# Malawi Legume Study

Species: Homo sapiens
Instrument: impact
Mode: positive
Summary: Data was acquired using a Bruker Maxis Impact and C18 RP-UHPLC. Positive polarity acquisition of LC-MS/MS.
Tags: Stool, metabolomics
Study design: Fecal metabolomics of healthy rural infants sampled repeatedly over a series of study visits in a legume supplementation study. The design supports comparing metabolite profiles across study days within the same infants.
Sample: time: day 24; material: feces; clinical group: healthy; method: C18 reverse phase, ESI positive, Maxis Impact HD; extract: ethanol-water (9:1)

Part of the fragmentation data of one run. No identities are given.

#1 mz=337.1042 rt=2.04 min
337.105 999
335.244 59
326.929 28
322.073 21
320.091 19
319.161 22
317.929 36
296.149 20
296.069 24
295.182 28
273.761 27
255.022 28
252.058 27
226.153 23
225.157 18
222.110 17
219.143 47
217.035 19
198.133 20
196.142 22
189.004 23
180.102 23
165.065 21
162.087 22
156.067 32
131.993 28
125.988 18
86.095 39

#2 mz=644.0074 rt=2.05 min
644.011 999
641.016 115
629.342 28
622.801 28
603.036 26
602.026 40
601.989 39
573.912 34
567.765 28
562.043 27
555.775 27
543.020 26
537.482 30
503.934 36
490.206 35
484.030 35
480.984 39
426.008 26
404.970 31
384.187 28
371.958 30
330.990 25
282.185 28
270.002 26
254.927 27
182.978 29
149.123 29
136.990 30

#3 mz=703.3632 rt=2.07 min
681.237 77
645.017 173
644.008 999
643.961 65
643.890 77
643.658 111
622.036 133
621.765 77
565.141 71
557.952 56
536.257 65
530.098 84
513.031 59
501.071 62
492.957 111
481.962 74
477.995 56
466.897 59
430.935 87
363.052 74
361.256 96
329.102 65
289.961 96
261.166 93
246.918 84
212.995 56
185.095 62
159.084 56

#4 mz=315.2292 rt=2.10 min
310.809 125
299.188 78
290.051 78
279.010 67
263.071 64
256.107 98
253.987 132
250.941 78
231.104 67
229.069 152
215.117 74
214.917 88
208.132 54
205.138 81
205.089 71
199.022 74
177.980 101
177.009 91
164.072 81
162.041 91
156.136 88
149.061 999
138.064 108
136.007 74
113.099 105
105.051 78
105.033 54
97.064 74

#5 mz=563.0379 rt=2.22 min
532.110 48
527.191 52
522.627 47
499.986 38
488.966 56
472.255 42
465.505 38
460.824 38
457.507 55
456.002 36
445.016 41
432.018 48
407.483 36
378.734 50
363.421 48
363.005 55
362.012 42
312.020 39
295.012 225
294.020 128
293.014 999
285.080 69
280.067 36
271.036 56
265.894 52
218.206 58
215.046 41
213.980 50

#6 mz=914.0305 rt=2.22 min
811.291 93
809.028 96
753.554 61
751.600 58
747.835 58
742.969 76
732.608 76
726.603 86
644.008 154
640.205 73
635.085 61
610.669 71
605.312 86
579.651 126
543.281 68
536.583 68
529.503 108
502.895 58
501.907 63
462.719 63
436.057 139
414.961 55
372.969 68
328.196 63
313.019 83
311.030 202
294.028 68
293.013 999

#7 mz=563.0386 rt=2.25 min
552.722 27
531.271 38
529.553 32
522.912 34
466.951 30
441.675 27
423.162 25
409.498 28
379.054 33
377.132 26
363.019 91
362.941 26
312.026 76
311.031 99
297.080 28
295.117 30
295.010 109
294.017 110
293.014 999
286.052 34
279.065 27
273.034 25
272.040 23
271.031 82
250.949 26
201.106 29
161.020 23
156.012 44

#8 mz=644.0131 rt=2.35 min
644.014 999
641.314 32
641.009 176
632.478 28
622.033 74
602.033 31
576.625 42
556.218 28
517.996 49
516.749 33
496.066 27
491.403 36
491.019 27
472.559 31
436.925 37
415.061 32
414.100 39
374.908 39
367.109 33
366.909 30
365.911 28
346.932 27
272.947 30
224.931 28
205.072 36
168.036 32
149.062 37
85.084 44

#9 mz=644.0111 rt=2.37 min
644.011 999
642.302 50
641.495 89
640.990 137
622.056 66
602.029 97
578.913 66
560.807 64
546.370 60
530.232 68
529.185 56
521.976 50
520.241 66
496.925 54
455.416 56
413.207 56
381.840 56
378.448 52
354.017 66
334.015 54
324.896 50
319.055 68
299.905 50
249.901 50
247.933 58
234.895 48
234.085 50
215.076 75

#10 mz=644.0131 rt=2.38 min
644.011 999
642.359 39
641.992 29
641.005 109
624.839 37
602.044 57
602.012 48
601.199 25
562.033 28
552.965 27
552.524 43
518.842 25
506.963 33
504.848 29
504.653 31
499.983 26
485.113 27
479.513 25
431.162 59
404.971 38
401.036 26
381.104 34
376.901 32
316.939 26
312.837 34
295.986 31
291.045 25
285.959 29

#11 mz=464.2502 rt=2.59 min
464.246 999
432.216 65
427.228 87
402.979 101
395.996 70
389.881 79
386.855 65
378.055 93
364.923 65
358.988 90
357.228 59
345.690 79
337.420 73
330.920 73
328.129 67
319.172 76
292.979 67
284.893 70
284.148 67
275.939 95
248.183 93
219.015 56
218.932 62
212.104 62
197.126 87
183.143 59
157.127 87
130.063 62

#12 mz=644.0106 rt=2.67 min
644.008 999
642.302 52
641.519 75
640.995 83
637.854 45
626.290 66
587.498 65
569.835 42
556.522 45
539.912 58
526.148 54
518.265 47
499.041 54
489.043 45
480.968 42
426.241 44
424.027 55
413.883 41
371.978 41
364.883 50
334.841 73
325.163 54
306.940 41
223.153 42
181.100 49
168.070 57
163.077 44
127.087 42

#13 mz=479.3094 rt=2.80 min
479.313 999
476.209 69
470.213 75
470.176 75
468.551 69
461.306 233
432.125 73
430.658 89
387.050 64
382.227 77
368.958 60
331.220 66
313.193 87
307.266 77
299.939 77
293.997 75
274.104 75
239.182 73
239.157 60
225.119 60
213.156 58
211.104 87
199.181 66
197.125 98
142.054 62
137.097 172
136.076 60
131.117 81

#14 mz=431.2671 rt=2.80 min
431.270 999
426.914 79
425.964 75
408.470 83
396.468 72
363.939 72
352.801 66
332.225 75
308.106 79
307.190 402
306.183 64
261.174 59
250.938 59
249.158 114
248.153 173
245.186 59
238.114 92
219.093 66
204.162 61
201.129 57
197.011 72
193.104 94
191.105 81
174.057 61
171.142 77
134.035 70
122.100 75
102.922 81

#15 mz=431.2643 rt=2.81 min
431.266 999
429.266 85
420.512 57
415.188 39
414.159 36
412.247 37
403.931 40
390.964 36
310.101 35
307.190 426
304.166 39
303.163 35
298.215 46
292.171 53
278.066 46
267.176 54
262.896 36
219.009 46
207.115 36
195.104 91
187.137 58
168.104 41
148.076 37
145.061 36
140.067 36
134.010 45
123.043 49
112.075 41

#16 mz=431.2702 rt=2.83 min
431.265 999
429.263 97
429.218 102
429.068 170
422.667 79
420.012 119
413.251 125
395.091 91
391.998 77
391.212 116
380.654 133
372.066 94
372.021 105
308.190 99
307.189 537
306.176 88
292.150 82
267.178 131
256.047 99
251.043 105
248.154 142
217.030 82
195.110 142
189.103 94
166.087 108
163.071 102
149.108 79
120.080 128

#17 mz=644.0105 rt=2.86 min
644.007 999
641.005 216
639.974 74
637.772 58
622.032 123
603.027 67
590.552 91
542.763 82
535.021 67
506.487 56
502.049 76
470.857 71
467.097 74
466.138 58
464.906 58
456.658 82
407.114 62
403.016 60
387.229 56
358.980 58
339.886 65
292.840 54
288.093 62
254.924 161
187.084 67
185.037 60
149.096 58
146.922 71

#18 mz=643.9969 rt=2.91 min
641.003 999
602.034 277
600.710 297
600.223 267
572.046 376
562.123 307
556.646 297
545.928 277
540.019 366
530.841 297
519.142 326
502.147 346
491.732 297
477.050 257
475.560 267
468.065 277
463.055 257
453.218 326
417.105 356
408.669 415
393.968 267
304.168 297
303.165 356
246.098 307
235.074 326
180.105 247
170.966 336
160.925 297

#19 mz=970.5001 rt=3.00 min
970.500 999
968.319 80
955.506 86
953.484 174
952.486 378
930.563 80
908.497 99
775.964 72
708.633 72
706.232 70
695.012 80
689.993 115
689.137 70
686.886 86
629.896 67
602.625 72
543.350 94
528.465 70
452.954 88
447.488 91
418.035 88
253.196 115
250.066 86
233.069 185
161.017 67
157.101 67
131.089 112
114.909 80

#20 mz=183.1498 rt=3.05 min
183.147 859
179.947 26
177.953 54
172.948 42
162.003 32
161.969 44
161.101 41
160.056 39
159.971 188
158.126 34
157.130 42
156.138 999
151.035 54
147.967 36
143.009 34
121.058 32
119.958 31
116.976 41
113.969 31
101.952 42
97.968 68
93.037 41
85.066 50

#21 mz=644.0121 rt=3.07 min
644.011 999
641.528 111
641.006 94
614.626 67
599.209 65
596.634 65
582.022 152
543.001 77
518.009 111
510.203 70
495.727 152
415.970 79
391.921 113
385.062 77
377.166 65
374.016 79
355.067 72
339.236 67
326.249 116
325.989 84
254.927 108
246.950 91
216.118 72
213.130 72
212.919 67
206.121 82
189.128 72
181.072 84

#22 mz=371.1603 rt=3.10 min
371.166 999
360.014 292
359.006 260
348.758 211
348.011 211
347.057 292
344.208 341
338.769 244
338.373 366
323.125 203
317.669 309
314.154 235
300.123 276
295.180 235
269.937 195
268.136 227
251.094 219
249.064 284
247.931 479
241.116 333
229.931 244
227.931 260
226.986 252
215.147 227
201.145 211
170.941 292
125.987 203
122.026 268

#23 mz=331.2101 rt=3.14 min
331.210 999
329.195 100
317.827 86
309.158 72
308.088 89
303.180 72
275.005 58
271.785 80
265.081 64
263.815 61
252.106 67
240.097 92
235.083 67
233.038 103
229.123 61
227.880 72
225.113 75
223.086 58
208.077 72
192.895 75
173.917 69
171.003 119
155.057 108
147.120 78
140.068 69
136.937 58
131.003 83
83.085 64

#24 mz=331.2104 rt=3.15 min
331.210 999
329.235 81
312.273 62
293.156 78
288.026 68
287.059 103
286.164 68
283.913 72
280.174 199
271.158 100
268.014 59
257.069 81
254.102 96
250.913 65
246.891 81
240.117 65
227.039 72
222.102 100
208.098 65
198.938 131
192.885 100
162.092 96
158.076 65
157.100 75
149.058 118
135.053 134
134.918 68
99.083 72

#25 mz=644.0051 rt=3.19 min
644.008 999
641.509 82
640.994 79
625.650 63
602.037 122
586.833 51
571.156 63
570.787 59
532.351 57
526.383 69
523.634 59
496.183 55
488.504 79
486.525 51
454.942 77
449.162 49
446.698 49
441.142 82
430.994 57
429.014 69
415.047 57
404.377 53
380.145 65
377.931 69
376.033 51
372.127 59
197.010 59
187.145 57

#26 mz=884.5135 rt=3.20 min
880.486 517
867.482 803
866.483 999
813.332 464
765.077 464
762.011 553
725.075 571
709.289 464
703.825 500
690.857 892
628.966 553
622.029 678
615.794 464
604.336 517
594.833 589
579.025 606
535.409 606
519.427 571
479.656 553
442.522 464
383.124 589
364.802 500
344.147 660
267.075 446
222.072 535
201.121 446
198.149 482
187.157 660

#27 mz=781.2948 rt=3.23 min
781.299 999
764.253 69
763.289 163
719.157 65
689.068 61
680.244 88
666.284 75
644.017 67
635.621 106
624.253 63
617.194 69
606.223 73
593.185 75
577.205 88
524.599 61
521.189 63
503.262 63
487.161 92
459.172 61
448.189 63
435.964 67
362.194 75
326.139 80
285.051 63
232.986 75
215.057 80
177.101 88
120.079 257

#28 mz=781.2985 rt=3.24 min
781.291 999
779.054 95
764.261 170
752.190 124
736.258 108
656.728 98
634.243 124
624.693 111
623.756 121
585.146 101
485.472 124
466.495 98
434.476 111
433.840 91
430.150 114
427.098 108
371.037 101
342.238 98
340.036 153
329.090 202
305.056 98
303.169 111
246.051 140
203.125 95
166.020 91
125.999 111
120.081 264
100.858 104

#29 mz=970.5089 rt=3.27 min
970.503 999
952.495 130
907.012 55
906.908 68
822.055 77
794.084 60
725.945 70
724.548 64
675.732 62
587.424 60
574.606 79
573.043 55
567.060 55
516.967 66
464.189 60
449.953 73
446.069 83
440.776 58
430.331 77
396.952 60
393.069 53
255.204 58
254.984 70
254.199 64
211.150 62
209.131 87
169.099 62
129.055 100

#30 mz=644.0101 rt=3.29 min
644.014 999
641.506 53
640.996 84
638.851 63
630.311 51
567.096 78
564.489 55
541.205 59
530.676 49
523.763 59
504.711 47
487.933 55
487.030 84
477.219 59
465.723 63
437.241 66
368.054 47
367.169 70
344.167 51
336.887 51
299.088 47
285.120 46
272.082 53
239.120 53
221.090 59
185.098 63
173.091 59
136.994 46

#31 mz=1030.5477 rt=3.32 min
1024.775 794
1013.590 641
973.588 615
889.212 666
865.362 615
858.287 717
837.201 692
823.989 717
808.618 743
793.825 641
722.137 769
713.187 666
635.808 794
626.034 820
622.023 794
605.176 615
543.748 717
524.157 692
486.142 615
471.160 999
451.186 666
403.132 615
396.317 641
360.976 794
241.093 641
182.105 692
163.057 871
149.066 641

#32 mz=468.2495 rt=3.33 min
468.248 999
466.289 103
466.236 113
445.124 100
425.098 129
409.068 94
369.129 94
362.115 94
346.183 91
345.178 184
344.172 624
343.162 188
326.313 120
323.020 110
313.111 97
293.054 91
286.161 120
285.161 220
283.145 278
280.036 91
269.134 123
250.816 91
247.039 103
246.122 94
211.123 133
197.138 120
155.121 103
86.089 116

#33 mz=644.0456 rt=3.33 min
641.521 583
620.225 541
618.585 541
611.574 937
611.213 625
602.018 666
574.181 541
571.045 562
566.984 520
547.645 729
540.012 520
524.228 749
503.168 520
441.487 770
427.116 646
409.040 479
385.110 500
356.781 999
331.017 812
302.121 479
297.896 687
290.070 500
288.008 687
260.130 687
198.897 458
195.094 458
191.069 541
76.962 458

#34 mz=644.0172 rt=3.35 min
640.995 999
640.459 608
622.008 825
621.261 652
604.311 782
603.025 587
586.102 804
577.966 695
573.258 587
560.222 956
457.130 587
453.133 543
442.192 543
438.192 717
391.121 717
359.191 630
328.831 543
303.120 565
296.049 630
288.153 608
255.135 630
241.153 587
241.037 608
203.198 652
203.134 608
197.103 847
189.095 717
185.093 565

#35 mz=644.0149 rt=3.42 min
644.012 999
641.509 160
640.774 101
639.229 84
602.035 76
588.981 82
584.178 73
570.417 79
556.898 82
529.921 104
523.299 76
498.167 73
482.058 90
479.006 70
461.885 73
437.076 73
436.960 84
426.759 104
422.067 73
399.004 84
279.930 144
277.063 79
247.033 70
192.123 110
189.983 70
173.095 79
149.038 76
86.090 73

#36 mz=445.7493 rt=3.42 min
445.747 999
443.334 99
418.741 92
413.968 89
410.039 118
407.057 102
406.874 82
396.485 79
386.119 108
383.151 102
353.028 105
320.961 125
313.861 112
282.994 112
271.186 95
241.015 92
219.103 105
212.066 95
212.003 89
211.152 76
209.142 95
191.025 79
132.055 92
131.049 72
110.073 145
103.040 92
86.092 125
84.080 76

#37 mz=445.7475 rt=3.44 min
445.748 999
444.217 56
443.180 78
439.021 44
431.154 46
429.330 47
419.911 61
418.856 44
411.228 41
403.005 41
393.925 44
312.066 42
273.164 44
271.193 51
261.120 49
255.089 70
235.005 47
229.137 41
204.104 44
180.103 75
176.030 44
157.100 54
147.114 46
139.072 46
131.047 41
125.071 44
119.098 61
99.919 58

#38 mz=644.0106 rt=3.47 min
644.013 999
641.522 80
640.974 57
640.934 57
640.313 53
638.350 53
635.684 62
614.702 55
602.027 139
587.201 72
584.466 53
564.852 70
531.089 66
507.030 64
506.893 62
503.034 60
489.214 55
480.355 59
479.069 57
393.198 59
337.172 60
309.139 53
268.024 53
244.946 55
182.088 62
157.139 60
136.067 78
120.082 57

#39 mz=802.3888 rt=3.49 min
802.380 999
799.390 102
759.407 77
759.177 105
738.998 88
737.574 116
727.576 88
705.857 91
692.348 91
622.056 82
616.729 85
557.243 77
529.277 885
502.288 102
450.999 125
418.942 91
412.200 304
353.170 88
344.140 77
284.141 105
274.115 74
256.145 250
241.930 102
228.129 79
204.117 128
195.040 79
158.078 79
81.994 99

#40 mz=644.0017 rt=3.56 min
644.010 999
642.302 87
641.292 82
641.017 100
636.344 78
631.696 78
620.823 62
602.029 107
596.145 73
572.650 69
566.115 65
531.989 67
495.604 71
486.245 65
467.706 89
429.685 87
421.075 62
411.276 73
325.680 65
303.065 60
296.191 71
256.890 62
238.073 73
229.922 62
229.156 71
174.902 71
164.976 60
149.058 71

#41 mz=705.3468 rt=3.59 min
705.348 999
644.013 926
582.271 112
581.259 324
580.268 344
562.274 152
551.885 119
520.242 142
465.089 122
458.206 165
457.200 258
456.187 136
451.269 119
442.747 132
422.242 106
388.214 106
385.179 106
356.168 162
355.158 162
331.161 169
292.137 106
250.109 139
235.103 112
226.145 136
207.079 109
206.078 189
202.934 126
140.078 132

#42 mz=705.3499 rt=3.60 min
705.353 999
693.040 102
662.378 123
644.010 530
629.279 123
605.646 96
602.005 102
590.563 93
589.774 99
581.272 190
580.268 397
568.257 123
562.248 99
557.240 123
514.710 87
491.120 96
458.207 114
448.205 105
429.201 96
414.145 96
375.061 87
331.155 126
327.164 120
298.105 96
295.041 96
276.112 87
208.095 111
206.083 226

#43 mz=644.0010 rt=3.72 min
644.010 999
641.493 87
641.002 196
634.670 83
606.179 71
585.678 66
577.173 80
562.864 64
556.961 66
550.443 80
473.047 71
466.196 78
452.756 71
448.194 104
405.040 106
402.495 78
391.982 68
389.070 71
384.323 80
369.157 76
343.105 83
314.148 83
284.140 76
263.127 94
261.963 73
238.156 73
208.790 73
160.928 71

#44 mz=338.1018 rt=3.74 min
338.107 999
336.012 397
328.156 349
322.986 301
295.062 253
292.994 409
285.183 469
280.081 277
278.102 349
269.108 301
267.160 289
255.081 445
252.969 457
245.979 337
238.149 301
229.164 289
227.087 253
223.078 265
216.864 313
209.222 529
209.033 253
203.998 433
175.106 457
173.053 253
139.092 265
126.089 277
121.105 433
113.053 289

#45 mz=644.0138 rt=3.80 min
644.010 999
640.994 258
623.029 110
622.032 168
602.268 103
602.019 158
590.297 93
551.091 106
529.478 90
504.708 90
501.181 110
441.726 103
436.208 116
436.125 113
433.490 139
351.190 90
341.202 106
320.210 103
313.166 106
296.159 93
294.861 93
277.189 90
257.133 106
253.084 132
252.140 90
227.266 93
189.011 103
172.082 93

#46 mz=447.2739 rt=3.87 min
447.276 999
427.148 58
415.013 58
402.680 61
393.060 79
391.283 86
383.821 66
377.663 104
375.229 58
372.449 61
372.100 94
359.159 58
351.429 71
343.166 58
332.240 64
303.041 71
274.343 56
265.004 56
257.075 102
255.201 58
245.075 84
241.114 102
218.089 69
209.112 58
200.126 66
170.045 66
141.167 56
127.113 56

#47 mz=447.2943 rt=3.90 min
447.289 999
445.317 98
428.336 43
422.004 63
407.655 56
399.000 52
350.702 50
350.024 82
339.660 44
313.964 74
313.213 93
299.142 44
287.977 43
287.190 59
283.136 50
277.089 50
269.167 50
267.070 56
235.160 46
208.910 48
189.129 44
173.028 59
166.087 109
161.101 48
159.067 52
155.022 46
149.018 54
81.065 54

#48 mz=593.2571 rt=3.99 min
591.316 407
548.230 21
547.226 54
530.217 56
529.216 204
512.218 77
511.203 181
509.190 45
493.200 50
467.241 30
466.231 52
449.241 35
431.250 81
414.242 63
413.236 195
396.225 24
395.224 82
355.264 38
345.177 32
344.170 282
343.166 999
343.071 25
303.183 32
254.978 22
239.150 21
210.114 24
164.074 33
159.111 23

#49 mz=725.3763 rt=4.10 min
723.841 93
646.203 105
631.162 114
592.313 141
591.313 155
586.084 117
570.702 96
523.165 87
519.593 114
450.096 90
440.135 87
436.205 96
435.208 371
375.211 99
343.165 293
333.179 338
333.120 108
330.178 96
320.686 93
310.133 120
291.174 153
274.113 114
228.136 96
209.100 281
208.099 999
175.096 96
162.091 126
147.079 84

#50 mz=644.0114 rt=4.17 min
644.014 999
642.336 81
631.495 106
625.332 84
607.883 142
596.005 116
527.475 103
505.147 113
457.848 184
445.866 97
436.201 81
414.298 81
408.209 81
406.220 122
374.968 110
351.085 81
345.140 77
317.963 84
305.136 97
301.148 77
281.310 132
269.130 81
244.146 84
232.962 81
199.124 93
124.077 106
123.019 77
121.032 103

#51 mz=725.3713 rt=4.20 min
722.398 86
714.971 98
703.681 122
698.043 92
600.301 83
594.318 83
530.817 130
506.170 142
498.053 116
447.032 119
435.212 216
346.987 98
343.166 228
339.156 83
333.176 403
310.128 98
310.052 86
303.177 80
292.116 116
224.093 160
217.132 113
209.094 110
208.096 999
194.114 86
162.089 119
161.134 86
151.183 89
129.103 116
